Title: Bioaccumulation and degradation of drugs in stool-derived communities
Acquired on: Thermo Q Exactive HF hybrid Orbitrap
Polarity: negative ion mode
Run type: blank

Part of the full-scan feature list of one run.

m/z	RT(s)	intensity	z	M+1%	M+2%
238.836	172	2.4e4	-	-	-
312.927	172	2.3e4	-	-	-
387.115	172	6.4e4	-	-	-
134.864	172	4.7e4	-	-	-
156.975	172	2.9e4	-	-	-
462.878	172	2.8e4	-	-	-
162.982	172	2.4e4	-	-	-
455.102	172	2.4e4	-	-	-
185.916	172	2.3e4	-	-	-
343.893	172	2.2e4	-	-	-
163.928	172	2.1e4	-	-	-
102.956	172	1.5e5	-	-	-
328.904	172	8.5e4	-	-	-
170.944	172	7.3e4	-	-	-
182.896	172	4.1e4	-	-	-
136.909	172	3.7e4	-	-	-
98.971	172	3.3e4	-	-	-
320.890	172	3.2e4	-	-	-
84.990	172	3.0e4	-	-	-
342.874	172	2.6e4	-	-	-
384.862	172	2.2e4	-	-	-
394.891	173	9.4e4	-	-	-
240.911	173	9.1e4	-	-	-
207.918	173	8.0e4	-	-	-
104.953	173	5.6e4	-	-	-
94.980	173	3.7e4	-	-	-
316.874	173	3.1e4	-	-	-
94.924	173	2.6e4	-	-	-
275.906	173	2.4e4	-	-	-
249.964	173	2.2e4	-	-	-
221.999	173	3.4e4	-	-	-
162.838	173	3.3e4	-	-	-
310.931	173	3.1e4	-	-	-
333.938	173	2.7e4	-	-	-
234.872	173	2.4e4	-	-	-
396.891	173	4.5e4	-	-	-
249.935	173	2.9e4	-	-	-
207.931	173	2.8e4	-	-	-
254.926	174	1.3e5	-	-	-
322.914	174	6.5e4	-	-	-
304.875	174	4.0e4	-	-	-
172.910	174	3.1e4	-	-	-
390.901	174	3.0e4	-	-	-
119.053	174	2.5e4	-	-	-
244.898	174	2.3e4	-	-	-
305.885	174	5.2e4	-	-	-
254.853	174	3.4e4	-	-	-
86.024	174	2.5e4	-	-	-
224.963	174	2.5e4	-	-	-
259.008	174	2.4e4	-	-	-
332.870	174	1.1e5	-	-	-
400.857	174	4.5e4	-	-	-
334.870	174	4.3e4	-	-	-
323.014	174	3.3e4	-	-	-
231.955	174	2.6e4	-	-	-
312.886	174	2.3e4	-	-	-
154.928	175	1.1e5	-	-	-
386.841	175	3.5e4	-	-	-
142.981	175	3.4e4	-	-	-
301.906	175	2.9e4	-	-	-
155.865	175	2.7e4	-	-	-
124.954	175	2.4e4	-	-	-
111.008	175	5.0e4	-	-	-
310.887	175	4.4e4	-	-	-
251.989	175	4.1e4	-	-	-
281.872	175	3.9e4	-	-	-
200.017	175	3.0e4	-	-	-
229.916	175	2.8e4	-	-	-
322.840	175	2.1e4	-	-	-
306.824	175	2.1e4	-	-	-
186.865	175	3.8e4	-	-	-
222.915	175	3.3e4	-	-	-
332.961	175	3.0e4	-	-	-
406.823	175	2.9e4	-	-	-
335.875	175	2.7e4	-	-	-
318.802	175	2.4e4	-	-	-
239.903	175	2.2e4	-	-	-
316.854	176	2.1e5	-	-	-
284.916	176	2.0e5	-	-	-
181.947	176	1.9e5	-	-	-
264.882	176	1.9e5	-	-	-
198.917	176	8.9e4	-	-	-
236.887	176	8.4e4	-	-	-
352.903	176	7.6e4	-	-	-
456.846	176	6.8e4	-	-	-
300.932	176	6.8e4	-	-	-
412.882	176	6.7e4	-	-	-
179.892	176	6.4e4	-	-	-
170.991	176	5.9e4	-	-	-
242.900	176	5.4e4	-	-	-
178.884	176	5.3e4	-	-	-
156.925	176	4.9e4	-	-	-
368.825	176	4.8e4	-	-	-
152.904	176	4.7e4	-	-	-
436.813	176	4.7e4	-	-	-
174.946	176	4.6e4	-	-	-
306.898	176	4.3e4	-	-	-
202.997	176	4.3e4	-	-	-
296.820	176	4.2e4	-	-	-
404.875	176	4.2e4	-	-	-
338.835	176	3.7e4	-	-	-
311.851	176	3.6e4	-	-	-
330.921	176	3.4e4	-	-	-
268.878	176	3.3e4	-	-	-
180.930	176	3.2e4	-	-	-
274.888	176	3.0e4	-	-	-
374.885	176	2.6e4	-	-	-
248.866	176	2.2e4	-	-	-
156.900	176	2.2e4	-	-	-
314.906	176	2.5e5	-	-	-
210.962	176	1.9e5	-	-	-
336.887	176	1.7e5	-	-	-
294.871	176	9.7e4	-	-	-
292.924	176	9.0e4	-	-	-
237.897	176	8.1e4	-	-	-
138.984	176	7.0e4	-	-	-
197.895	176	6.9e4	-	-	-
434.864	176	5.5e4	-	-	-
384.841	176	4.2e4	-	-	-
346.843	176	4.1e4	-	-	-
235.003	176	4.0e4	-	-	-
231.997	176	3.1e4	-	-	-
296.871	176	3.1e4	-	-	-
248.910	176	2.7e4	-	-	-
208.946	176	2.6e4	-	-	-
159.965	176	6.8e4	-	-	-
132.946	176	4.4e4	-	-	-
153.000	176	4.3e4	-	-	-
362.051	176	2.9e4	-	-	-
98.973	176	2.6e4	-	-	-
121.029	177	2.3e5	-	-	-
398.084	177	1.6e5	-	-	-
88.987	177	1.2e5	-	-	-
368.095	177	1.1e5	-	-	-
326.079	177	1.0e5	-	-	-
376.102	177	9.4e4	-	-	-
496.061	177	6.3e4	-	-	-
216.125	177	5.9e4	-	-	-
378.050	177	5.2e4	-	-	-
394.066	177	5.0e4	-	-	-
474.079	177	4.7e4	-	-	-
241.092	177	4.6e4	-	-	-
420.066	177	4.4e4	-	-	-
173.965	177	3.7e4	-	-	-
328.079	177	3.6e4	-	-	-
185.947	177	3.1e4	-	-	-
231.869	177	2.8e4	-	-	-
333.018	177	2.3e4	-	-	-
119.034	177	2.0e5	-	-	-
173.104	177	1.9e5	-	-	-
316.123	177	1.7e5	-	-	-
154.061	177	1.4e5	-	-	-
361.304	177	1.0e5	-	-	-
459.281	177	8.4e4	-	-	-
294.141	177	6.8e4	-	-	-
277.119	177	6.6e4	-	-	-
238.107	177	6.0e4	-	-	-
280.073	177	5.6e4	-	-	-
299.101	177	5.3e4	-	-	-
436.082	177	4.0e4	-	-	-
115.003	177	3.9e4	-	-	-
137.120	177	3.8e4	-	-	-
163.121	177	3.3e4	-	-	-
178.135	177	3.1e4	-	-	-
267.010	177	3.1e4	-	-	-
173.009	177	2.5e4	-	-	-
231.937	177	2.2e4	-	-	-
147.029	178	1.9e5	-	-	-
362.876	178	1.5e5	1	21	-
133.013	178	1.1e5	-	-	-
140.985	178	9.3e4	-	-	-
247.129	178	8.8e4	-	-	-
243.144	178	7.3e4	-	-	-
181.145	178	6.0e4	-	-	-
320.066	178	5.1e4	-	-	-
265.126	178	4.7e4	-	-	-
261.073	178	3.5e4	-	-	-
282.073	178	2.8e4	-	-	-
112.003	178	2.8e4	-	-	-
94.029	178	2.7e4	-	-	-
171.007	178	2.4e4	-	-	-
271.082	178	2.3e4	-	-	-
183.011	178	2.2e4	-	-	-
73.029	178	2.2e4	-	-	-
340.082	178	2.3e5	1	18	-
111.008	178	1.3e5	-	-	-
289.123	178	1.2e5	-	-	-
351.051	178	1.1e5	-	-	-
407.229	178	9.6e4	-	-	-
236.071	178	8.4e4	-	-	-
286.951	178	7.6e4	-	-	-
367.066	178	7.5e4	-	-	-
96.951	178	6.4e4	-	-	-
403.021	178	5.8e4	-	-	-
253.074	178	5.6e4	-	-	-
238.126	178	5.3e4	-	-	-
142.974	178	4.1e4	-	-	-
231.865	178	3.8e4	-	-	-
159.007	178	3.7e4	-	-	-
289.050	178	3.6e4	-	-	-
